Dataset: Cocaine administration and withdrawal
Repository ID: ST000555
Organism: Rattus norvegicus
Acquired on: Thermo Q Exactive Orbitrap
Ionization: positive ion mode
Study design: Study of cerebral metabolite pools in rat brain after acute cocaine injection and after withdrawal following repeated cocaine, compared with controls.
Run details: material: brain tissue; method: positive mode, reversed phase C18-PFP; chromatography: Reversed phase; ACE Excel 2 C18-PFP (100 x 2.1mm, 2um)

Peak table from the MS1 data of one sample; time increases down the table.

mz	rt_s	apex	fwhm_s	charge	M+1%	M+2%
682.7	217	5.6e4	2	1	31	25
892.1	217	3.2e4	8	-	-	-
176.1	217	3.1e4	12	-	-	-
817.2	217	2.9e4	5	-	-	-
817.7	218	4.3e4	2	1	82	-
273.2	218	4.1e4	6	-	-	-
518.4	218	3.2e4	4	1	37	-
352.3	218	4.8e4	2	1	25	-
235.2	218	3.8e4	3	-	-	-
268.1	218	3.6e4	5	-	-	-
869.1	218	2.7e4	2	-	-	-
835.2	218	4.2e4	3	-	-	-
346.2	218	3.1e4	3	-	-	-
730.6	218	2.8e4	4	-	-	-
345.2	219	3.6e4	2	-	-	-
141.2	219	3.3e4	5	-	-	-
938.7	219	3.1e4	2	-	-	-
403.8	219	5.9e4	2	-	-	-
784.4	219	4.7e4	2	1	42	-
384.2	219	4.1e4	2	-	-	-
220.1	220	5.5e4	3	-	-	-
540.4	220	4.3e4	3	-	-	-
149.2	220	4.2e4	7	-	-	-
460.4	220	4.2e4	3	-	-	-
836.2	220	3.1e4	3	1	44	-
914.2	220	3.1e4	5	1	69	-
95.2	220	4.3e4	4	-	-	-
901.4	221	6.7e4	4	1	71	-
910.6	221	2.7e4	5	-	-	-
166.3	221	1.2e5	4	-	-	-
431.0	221	6.0e4	3	-	-	-
399.2	221	4.4e4	3	-	-	-
315.1	221	3.9e4	5	-	-	-
289.9	221	3.6e4	4	-	-	-
190.1	221	3.6e4	5	-	-	-
121.1	221	3.4e4	9	-	-	-
432.0	221	3.2e4	2	-	-	-
318.3	221	3.1e4	4	-	-	-
447.2	221	2.9e4	2	-	-	-
559.8	221	2.9e4	2	-	-	-
